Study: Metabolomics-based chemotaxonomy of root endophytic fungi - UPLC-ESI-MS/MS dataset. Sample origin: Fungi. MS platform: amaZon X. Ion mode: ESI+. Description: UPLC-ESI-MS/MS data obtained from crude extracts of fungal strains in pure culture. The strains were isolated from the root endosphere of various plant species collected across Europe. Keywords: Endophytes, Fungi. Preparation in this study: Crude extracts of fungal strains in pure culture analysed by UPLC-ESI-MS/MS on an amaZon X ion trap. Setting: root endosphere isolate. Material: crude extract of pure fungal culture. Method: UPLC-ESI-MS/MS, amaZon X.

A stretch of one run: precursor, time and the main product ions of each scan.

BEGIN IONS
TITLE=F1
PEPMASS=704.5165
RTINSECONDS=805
345.178 29
355.022 35
380.991 35
407.178 29
407.961 32
420.999 87
447.024 68
448.070 57
517.248 68
530.930 31
531.228 73
543.147 29
545.228 48
578.349 30
585.334 68
622.588 29
643.428 38
667.384 70
684.966 70
685.368 100
686.127 57
686.412 78
END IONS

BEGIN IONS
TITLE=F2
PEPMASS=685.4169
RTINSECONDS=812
265.334 2
282.147 5
283.063 5
311.139 2
329.209 2
344.053 3
459.086 2
515.183 4
630.501 3
648.579 9
665.436 3
666.592 100
667.621 50
668.663 18
END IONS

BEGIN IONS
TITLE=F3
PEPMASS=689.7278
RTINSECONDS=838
280.834 38
295.115 28
363.212 46
380.058 33
405.178 39
462.991 31
469.180 34
470.084 48
486.991 33
489.315 100
491.084 41
516.303 53
519.220 70
531.210 28
575.241 53
606.116 28
607.209 24
615.422 70
622.447 27
630.478 40
643.356 36
671.368 56
END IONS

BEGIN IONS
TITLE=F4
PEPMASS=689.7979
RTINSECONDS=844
235.897 100
276.897 37
357.085 38
360.053 39
391.341 46
431.991 61
433.110 97
517.077 94
519.072 71
532.240 27
549.398 34
601.522 28
606.555 30
607.026 50
615.178 36
622.337 27
642.396 27
658.429 36
671.210 38
673.389 68
673.527 28
674.397 28
END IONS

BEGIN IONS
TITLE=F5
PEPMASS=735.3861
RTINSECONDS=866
384.937 17
386.152 12
500.879 14
501.272 20
502.171 62
503.090 9
505.092 9
517.115 8
519.021 35
519.148 15
519.831 16
520.235 30
521.237 25
591.428 9
652.925 9
653.419 38
654.245 100
655.133 33
655.362 16
699.179 10
717.241 9
733.506 22
END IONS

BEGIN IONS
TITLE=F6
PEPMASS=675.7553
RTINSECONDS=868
265.960 27
334.991 65
350.041 34
389.038 40
402.898 21
417.238 27
419.019 76
420.042 52
421.026 35
460.990 23
461.959 20
463.039 23
489.240 51
501.210 34
541.201 100
541.509 22
546.272 34
600.304 19
657.214 19
658.304 21
659.257 31
659.531 19
END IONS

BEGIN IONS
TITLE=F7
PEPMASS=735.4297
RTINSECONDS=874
277.022 13
338.116 10
340.773 15
434.990 8
436.025 19
437.928 11
455.334 17
456.990 10
464.053 9
465.147 20
501.334 10
505.116 25
535.240 11
617.304 12
655.212 7
668.523 9
689.397 7
690.210 13
692.771 8
716.444 14
733.494 100
733.719 7
END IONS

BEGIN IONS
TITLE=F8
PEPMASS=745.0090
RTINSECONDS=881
551.152 4
607.295 11
608.316 5
663.366 100
664.355 53
665.306 7
665.499 3
675.339 4
676.283 2
END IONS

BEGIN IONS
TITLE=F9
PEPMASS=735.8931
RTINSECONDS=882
277.082 2
533.210 4
635.428 2
652.826 8
653.360 66
654.328 100
655.298 19
656.406 5
717.366 2
733.550 4
END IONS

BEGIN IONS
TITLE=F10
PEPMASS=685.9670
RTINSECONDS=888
272.023 100
301.959 59
415.991 30
428.178 72
429.084 55
432.959 45
459.084 73
515.311 49
523.054 56
537.272 64
598.303 39
599.210 81
603.185 47
604.150 29
611.209 46
613.365 53
617.553 36
625.521 38
641.428 29
656.334 31
666.491 30
667.393 58
END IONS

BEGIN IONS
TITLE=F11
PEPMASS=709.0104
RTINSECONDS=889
607.296 22
608.356 13
609.253 3
663.391 100
664.332 42
665.388 9
END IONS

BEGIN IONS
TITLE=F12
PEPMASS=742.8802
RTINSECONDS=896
379.150 2
543.176 2
551.211 2
607.235 13
608.362 6
662.478 3
663.352 100
663.780 5
664.393 48
664.880 2
665.331 7
END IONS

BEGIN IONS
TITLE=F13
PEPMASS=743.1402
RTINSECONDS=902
553.146 2
607.276 15
608.347 15
659.555 2
662.504 2
663.344 100
664.384 52
665.339 12
675.608 2
724.400 2
725.463 4
END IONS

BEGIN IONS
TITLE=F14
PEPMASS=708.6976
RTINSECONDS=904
551.167 3
607.262 17
608.225 9
608.443 2
609.327 8
663.350 100
664.364 41
END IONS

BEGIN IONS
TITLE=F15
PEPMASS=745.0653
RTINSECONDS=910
323.210 5
419.024 3
458.990 4
463.058 8
482.023 4
551.090 4
580.272 4
604.517 3
607.282 14
608.262 11
613.428 4
663.404 100
664.014 11
664.342 85
664.578 16
665.368 17
667.244 5
684.653 4
699.390 5
719.834 5
725.369 3
728.604 4
END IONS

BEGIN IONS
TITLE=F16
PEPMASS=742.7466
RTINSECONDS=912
463.083 7
464.166 3
607.313 11
608.279 9
660.147 2
663.356 100
664.357 43
665.386 5
725.507 2
END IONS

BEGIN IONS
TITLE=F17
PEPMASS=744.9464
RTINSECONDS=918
355.012 12
463.022 18
463.208 7
489.115 15
495.085 8
517.365 7
518.240 7
552.116 7
563.180 7
570.491 7
571.335 14
608.330 11
663.423 23
664.393 100
665.452 25
673.365 6
685.503 26
687.366 11
700.491 6
727.413 8
743.182 10
743.411 25
END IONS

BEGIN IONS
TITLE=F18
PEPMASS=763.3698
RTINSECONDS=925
413.300 8
414.112 17
476.931 7
494.235 7
529.213 77
530.228 58
531.283 14
545.239 16
546.211 14
546.922 8
547.179 47
547.423 15
548.247 51
560.925 12
563.180 14
680.356 11
680.989 9
681.374 76
681.827 12
682.405 100
683.184 23
683.410 14
END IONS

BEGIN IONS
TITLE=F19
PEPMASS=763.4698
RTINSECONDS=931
298.959 26
314.022 26
320.178 53
322.960 21
401.272 65
412.901 60
414.084 39
519.241 31
522.303 36
529.192 64
535.147 40
656.460 74
659.303 56
680.303 31
683.304 28
685.365 50
688.334 45
695.553 58
697.303 100
705.397 56
716.960 37
730.522 56
END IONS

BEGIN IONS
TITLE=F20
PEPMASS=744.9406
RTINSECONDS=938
339.897 9
383.272 9
463.072 10
465.165 14
474.459 6
485.116 10
487.027 6
547.054 13
559.459 8
607.866 6
608.057 6
608.377 22
610.460 14
662.148 18
663.170 14
664.388 100
665.247 9
677.603 9
678.375 8
725.362 6
727.398 8
743.352 11
END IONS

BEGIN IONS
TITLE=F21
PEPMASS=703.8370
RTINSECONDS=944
262.945 14
263.960 3
266.990 4
385.959 5
418.945 50
419.965 14
466.121 6
473.991 3
504.210 3
525.270 4
560.178 5
569.244 100
570.263 18
571.392 5
620.275 7
621.457 12
622.368 4
642.366 4
672.514 6
673.804 4
685.303 4
688.553 4
END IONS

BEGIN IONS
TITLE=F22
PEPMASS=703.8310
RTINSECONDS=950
213.022 15
238.865 17
262.959 32
263.961 29
402.084 12
419.023 23
419.991 20
436.155 46
447.086 10
569.235 100
579.553 11
587.085 13
621.398 31
622.299 11
637.366 13
654.306 10
669.806 19
672.501 27
685.150 51
686.273 15
686.464 12
687.335 15
END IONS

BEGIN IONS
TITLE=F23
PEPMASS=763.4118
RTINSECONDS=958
219.116 33
262.895 15
286.990 21
358.803 23
393.897 13
435.145 13
480.209 18
522.242 26
561.178 43
585.241 63
598.530 43
673.365 16
680.751 35
681.466 11
681.926 25
682.396 100
683.396 59
688.366 41
715.585 39
719.867 12
744.304 20
761.342 41
END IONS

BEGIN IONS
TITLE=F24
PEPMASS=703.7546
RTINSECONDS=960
312.053 28
336.055 37
362.085 21
397.115 22
419.986 71
477.022 24
509.117 31
510.211 23
531.324 33
548.428 30
557.304 37
563.303 32
564.147 33
569.272 100
576.398 42
603.553 24
619.304 38
633.398 26
655.366 52
659.461 35
667.584 25
687.626 32
END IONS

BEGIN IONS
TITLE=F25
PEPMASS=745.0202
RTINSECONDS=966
389.022 13
459.053 11
461.116 26
462.875 47
463.167 15
543.273 12
551.178 13
603.334 8
605.616 12
609.303 7
623.053 13
631.334 10
663.475 21
664.353 100
665.409 14
698.085 10
701.272 9
707.459 8
714.429 18
725.520 15
727.403 12
743.286 31
END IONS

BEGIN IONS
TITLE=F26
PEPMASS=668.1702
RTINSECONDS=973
542.398 2
566.692 3
586.302 42
586.732 2
587.299 100
588.294 19
589.297 3
END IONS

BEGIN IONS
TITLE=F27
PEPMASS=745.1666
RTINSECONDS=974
314.053 7
327.054 6
439.147 7
463.067 15
466.154 13
486.991 4
495.116 6
547.095 7
569.085 6
574.397 6
603.373 7
607.164 4
608.244 10
629.211 5
656.367 6
662.812 5
663.352 26
664.307 100
664.767 8
665.233 4
729.409 4
743.419 11
END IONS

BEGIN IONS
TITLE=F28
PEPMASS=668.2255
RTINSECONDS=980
259.959 60
283.151 40
386.928 50
399.147 33
400.240 23
418.867 41
425.241 39
471.334 24
473.178 30
487.272 31
565.615 43
586.272 61
587.341 100
588.283 55
589.584 39
606.023 40
622.303 65
623.087 42
623.437 28
648.335 22
652.709 35
666.494 87
END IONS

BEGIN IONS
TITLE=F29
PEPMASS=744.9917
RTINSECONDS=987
389.212 9
418.959 17
441.053 12
489.241 21
552.084 8
573.452 21
603.553 14
604.615 10
608.350 28
609.193 26
655.554 14
664.340 100
664.522 29
665.467 22
665.838 17
666.616 17
687.522 9
691.365 12
695.271 9
698.461 20
699.366 19
743.355 21
END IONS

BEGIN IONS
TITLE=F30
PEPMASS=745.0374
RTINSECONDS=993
427.928 5
433.178 10
463.098 19
464.116 6
512.350 9
517.147 16
587.242 8
607.272 13
608.275 12
639.024 6
663.241 5
663.456 11
664.355 100
664.903 4
665.258 25
665.483 10
671.241 6
710.461 5
714.679 7
717.523 11
728.430 10
743.424 28
END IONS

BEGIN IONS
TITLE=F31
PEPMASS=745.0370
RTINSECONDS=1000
325.084 7
355.031 31
463.835 12
478.209 8
490.929 9
551.428 15
571.182 7
604.272 11
610.118 15
628.148 9
639.334 13
660.397 7
661.960 23
663.397 22
664.447 100
664.827 8
665.150 11
674.303 11
725.525 12
727.704 28
728.371 9
743.499 12
END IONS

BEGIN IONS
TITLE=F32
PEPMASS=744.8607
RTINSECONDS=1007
418.866 16
432.209 18
462.273 27
463.086 13
487.084 18
489.053 23
489.355 33
574.312 16
587.584 13
616.116 17
643.240 17
646.428 13
661.492 20
662.773 16
663.168 26
664.325 100
665.401 12
666.713 14
700.460 32
725.496 12
726.553 13
727.461 13
END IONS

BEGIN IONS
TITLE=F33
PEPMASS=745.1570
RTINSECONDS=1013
354.991 46
411.147 36
463.103 100
464.053 60
470.209 35
478.178 36
525.209 57
585.272 31
599.348 30
655.588 32
663.991 38
664.402 55
665.328 67
697.147 47
700.366 39
700.866 41
725.429 41
726.147 37
726.467 58
727.495 35
728.365 54
743.459 30
END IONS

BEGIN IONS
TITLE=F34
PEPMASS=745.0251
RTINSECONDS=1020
325.123 26
326.992 15
396.990 25
463.154 78
463.990 26
464.186 29
469.022 24
489.063 24
575.442 22
603.410 47
652.460 29
661.209 60
663.345 29
663.756 77
664.318 55
682.835 32
688.491 22
699.467 23
700.521 15
711.022 34
717.585 100
727.834 21
END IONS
